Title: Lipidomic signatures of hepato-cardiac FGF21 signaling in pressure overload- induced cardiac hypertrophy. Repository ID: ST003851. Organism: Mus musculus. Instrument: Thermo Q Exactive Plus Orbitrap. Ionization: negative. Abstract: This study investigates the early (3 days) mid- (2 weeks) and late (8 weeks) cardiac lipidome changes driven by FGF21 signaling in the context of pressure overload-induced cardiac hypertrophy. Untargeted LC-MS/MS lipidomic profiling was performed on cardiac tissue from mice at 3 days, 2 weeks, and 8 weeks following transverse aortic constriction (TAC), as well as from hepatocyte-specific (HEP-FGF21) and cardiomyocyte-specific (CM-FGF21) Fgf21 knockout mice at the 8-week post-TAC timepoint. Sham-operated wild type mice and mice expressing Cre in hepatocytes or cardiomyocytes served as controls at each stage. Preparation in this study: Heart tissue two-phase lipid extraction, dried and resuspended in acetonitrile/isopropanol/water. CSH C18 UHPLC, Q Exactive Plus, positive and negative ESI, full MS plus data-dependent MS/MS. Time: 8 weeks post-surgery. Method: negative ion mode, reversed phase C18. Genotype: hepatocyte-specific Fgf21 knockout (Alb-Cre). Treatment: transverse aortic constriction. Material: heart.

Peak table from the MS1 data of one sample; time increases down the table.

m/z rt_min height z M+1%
840.5330 5.92 3.7e5 1 57
559.2273 5.92 3.1e5 - -
839.4369 5.92 2.0e5 - -
176.8864 5.92 1.7e5 - -
387.0266 5.92 1.4e5 - -
255.2328 5.92 1.0e5 - -
242.0931 5.92 8.7e4 - -
615.0459 5.92 6.1e4 - -
180.9907 5.92 6.0e4 - -
417.0177 5.92 6.0e4 - -
562.2289 5.93 3.6e5 - -
746.6143 5.93 2.1e5 - -
838.4341 5.93 2.0e5 - -
948.3933 5.93 1.9e5 - -
798.5293 5.93 1.8e5 - -
566.2331 5.93 1.6e5 - -
945.3938 5.93 1.5e5 - -
172.8885 5.93 1.5e5 - -
790.5136 5.93 1.3e5 - -
174.0760 5.93 1.1e5 - -
166.8899 5.93 9.3e4 - -
405.0174 5.93 8.8e4 - -
371.0150 5.93 8.1e4 - -
274.0026 5.93 6.2e4 - -
401.0429 5.93 6.1e4 - -
473.2827 5.94 2.9e5 - -
200.9391 5.94 2.7e5 - -
164.8878 5.94 2.4e5 - -
158.8892 5.94 2.0e5 - -
918.4450 5.94 1.8e5 - -
373.0110 5.94 1.6e5 - -
918.5482 5.94 1.4e5 - -
241.0102 5.94 1.3e5 - -
196.8779 5.94 1.2e5 - -
233.0038 5.94 1.1e5 - -
565.0488 5.94 1.1e5 - -
152.9955 5.94 8.9e4 - -
178.8576 5.94 8.5e4 - -
455.0143 5.94 8.1e4 - -
162.9976 5.94 7.8e4 - -
467.0333 5.94 7.5e4 - -
431.0157 5.94 7.2e4 - -
164.9956 5.94 7.1e4 - -
169.0072 5.94 6.8e4 - -
267.0062 5.94 6.7e4 - -
206.9878 5.94 6.7e4 - -
575.0532 5.94 6.1e4 - -
161.8882 5.95 1.8e5 - -
162.8871 5.95 1.4e5 - -
259.0008 5.95 1.2e5 - -
150.8882 5.95 1.2e5 - -
355.0202 5.95 1.2e5 - -
160.8875 5.95 9.2e4 - -
231.0046 5.95 9.1e4 - -
451.0392 5.95 8.4e4 - -
333.0183 5.95 8.1e4 - -
232.9295 5.95 7.9e4 - -
204.9885 5.95 7.6e4 - -
755.4872 5.95 7.2e4 - -
603.0477 5.95 7.2e4 - -
194.8771 5.95 7.1e4 - -
358.9983 5.95 6.9e4 - -
236.9953 5.95 6.7e4 - -
515.0150 5.95 6.3e4 - -
403.0214 5.95 5.9e4 - -
999.4911 5.97 3.0e5 1 66
919.4428 5.97 2.5e5 1 62
248.9730 5.97 1.6e5 - -
234.9291 5.97 1.2e5 - -
337.0297 5.97 1.1e5 - -
163.8882 5.97 1.0e5 - -
305.0230 5.97 9.7e4 - -
465.0179 5.97 9.2e4 - -
742.6322 5.97 8.2e4 - -
799.5335 5.97 7.7e4 - -
171.0188 5.97 7.6e4 - -
449.0235 5.97 7.2e4 - -
327.1805 5.97 5.9e4 - -
611.0340 5.98 9.4e4 - -
547.0214 5.98 9.1e4 - -
583.0394 5.98 7.5e4 - -
257.0049 5.98 7.4e4 - -
300.9917 5.98 7.0e4 - -
716.5033 5.98 6.6e4 - -
283.0012 6.00 9.5e4 - -
222.9993 6.00 7.7e4 - -
207.0042 6.00 7.2e4 - -
529.0306 6.00 6.9e4 - -
230.9876 6.00 6.7e4 - -
293.1759 6.00 6.6e4 - -
471.0086 6.00 6.6e4 - -
483.0456 6.00 5.9e4 - -
763.6039 6.01 1.1e5 - -
214.9930 6.01 8.1e4 - -
212.9971 6.01 8.1e4 - -
487.0207 6.01 6.2e4 - -
281.0054 6.01 6.1e4 - -
359.0142 6.01 5.7e4 - -
246.9997 6.02 1.1e5 - -
226.9942 6.02 8.9e4 - -
822.5671 6.02 7.6e4 - -
786.5659 6.02 6.8e4 - -
192.9279 6.02 6.4e4 - -
269.0025 6.02 6.2e4 - -
814.5613 6.03 2.6e5 - -
789.5281 6.03 6.9e4 - -
308.9978 6.03 6.7e4 - -
541.0314 6.03 5.8e4 - -
778.5400 6.05 8.1e4 - -
365.0247 6.05 7.2e4 - -
653.0448 6.05 6.6e4 - -
429.0370 6.05 6.5e4 - -
163.9123 6.05 6.5e4 - -
230.9880 6.05 6.2e4 - -
178.9767 6.05 6.2e4 - -
340.8598 6.06 7.3e4 - -
744.4980 6.07 3.3e5 1 51
990.5542 6.07 1.3e5 1 64
342.8555 6.07 1.2e5 - -
221.1289 6.07 1.2e5 - -
1024.5081 6.07 1.1e5 - -
341.8577 6.07 1.0e5 - -
874.5609 6.07 8.0e4 - -
219.0043 6.07 7.5e4 - -
194.9877 6.07 6.3e4 - -
235.9304 6.07 6.1e4 - -
1025.5075 6.08 1.7e5 1 52
893.5671 6.08 1.2e5 1 51
866.5480 6.08 7.7e4 - -
234.9995 6.08 7.1e4 - -
368.9996 6.08 7.0e4 - -
265.0105 6.08 6.5e4 - -
838.5611 6.08 6.0e4 - -
423.0082 6.08 5.8e4 - -
844.5959 6.10 2.7e5 - -
815.5644 6.10 1.6e5 - -
816.5551 6.10 1.5e5 1 43
561.0369 6.10 6.9e4 - -
517.0309 6.10 6.5e4 - -
944.5641 6.10 6.3e4 1 72
747.6111 6.11 9.4e4 - -
543.0466 6.11 7.2e4 - -
413.0057 6.11 5.9e4 - -
838.5407 6.12 1.1e5 - -
750.5095 6.12 7.4e4 - -
253.1193 6.12 6.7e4 - -
860.5909 6.13 2.6e5 - -
839.6194 6.13 1.3e5 1 64
845.5988 6.13 8.4e4 - -
225.1239 6.13 7.8e4 - -
772.5302 6.13 7.6e4 - -
212.9972 6.13 7.2e4 - -
814.5401 6.13 7.0e4 - -
218.1292 6.13 5.8e4 - -
463.0226 6.14 7.2e4 - -
210.8477 6.15 1.5e5 - -
856.5117 6.15 9.1e4 1 81
212.9101 6.15 5.8e4 - -
243.8240 6.17 3.6e5 - -
937.4549 6.17 2.3e5 1 58
936.4559 6.17 1.7e5 - -
709.6470 6.17 1.3e5 - -
204.8781 6.17 1.1e5 - -
159.0551 6.17 7.7e4 - -
304.8659 6.17 6.7e4 - -
399.0266 6.17 5.8e4 - -
178.8577 6.19 3.4e5 - -
336.8561 6.19 2.6e5 - -
242.8232 6.19 2.1e5 - -
199.8502 6.19 2.0e5 - -
176.8582 6.19 1.7e5 - -
333.8566 6.19 1.6e5 - -
206.8499 6.19 1.4e5 - -
258.9008 6.19 1.4e5 - -
332.8558 6.19 1.1e5 - -
243.8991 6.19 1.0e5 - -
214.8457 6.19 1.0e5 - -
208.8480 6.19 8.4e4 - -
307.0021 6.19 6.0e4 - -
244.8970 6.19 6.0e4 - -
242.9056 6.21 3.6e5 - -
334.8555 6.21 2.3e5 - -
245.8242 6.21 2.2e5 - -
201.8581 6.21 2.2e5 - -
248.8256 6.21 2.1e5 - -
759.5191 6.21 1.9e5 - -
179.8590 6.21 1.9e5 - -
207.8777 6.21 1.8e5 - -
198.8635 6.21 1.3e5 - -
330.8575 6.21 1.3e5 - -
150.8882 6.21 1.3e5 - -
934.4554 6.21 1.1e5 1 58
201.8790 6.21 1.1e5 - -
338.8580 6.21 1.1e5 - -
279.1715 6.21 8.7e4 - -
216.8531 6.21 8.4e4 - -
181.8561 6.21 7.4e4 - -
166.0861 6.21 7.0e4 - -
203.8774 6.21 6.7e4 - -
184.8575 6.21 6.7e4 - -
